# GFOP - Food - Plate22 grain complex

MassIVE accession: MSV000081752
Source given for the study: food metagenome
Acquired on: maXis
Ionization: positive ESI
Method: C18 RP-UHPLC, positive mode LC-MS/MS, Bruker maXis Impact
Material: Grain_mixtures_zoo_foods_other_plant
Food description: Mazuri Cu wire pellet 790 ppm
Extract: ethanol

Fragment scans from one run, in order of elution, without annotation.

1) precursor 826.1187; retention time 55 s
146.0590:1 188.0706:28 189.0744:3 203.0524:1 205.0977:16 206.1004:3 540.0098:2 622.0292:100 623.0305:14 624.0292:2

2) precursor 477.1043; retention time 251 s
136.0618:12 286.0494:8 301.0711:100 302.0753:20 303.0721:5 317.0638:4 331.0843:4

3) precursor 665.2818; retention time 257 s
124.0751:8 204.0650:14 259.1078:18 297.1225:8 301.1185:92 302.1223:18 319.1304:100 320.1318:19 337.1418:15 622.0308:14

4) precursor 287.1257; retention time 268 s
201.0568:5 213.0549:8 229.0511:14 242.0570:54 243.0600:7 257.0430:15 270.0526:100 271.0552:15 285.0392:15 285.0757:59

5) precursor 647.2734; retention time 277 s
177.0562:12 204.0659:16 206.0793:14 243.1136:15 285.1230:100 286.1286:23 301.1163:22 303.1320:47 367.2115:9 484.2434:25

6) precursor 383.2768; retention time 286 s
279.1004:3 381.2573:10 383.2765:100

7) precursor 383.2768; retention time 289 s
107.0883:6 323.1503:6 381.2580:18 383.2766:100

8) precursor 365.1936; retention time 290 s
364.2451:2 365.1942:100

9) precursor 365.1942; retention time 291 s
121.0649:5 137.0611:3 163.1151:4 181.0512:3 365.1940:100

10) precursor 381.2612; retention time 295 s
271.0624:5 363.2503:9 379.2436:20 381.2612:100

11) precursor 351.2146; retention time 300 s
109.0798:4 119.0862:5 317.2587:6 331.0804:4 335.2279:6 335.2708:39 349.1972:14 351.2141:100

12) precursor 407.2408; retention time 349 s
405.2224:7 407.2414:100
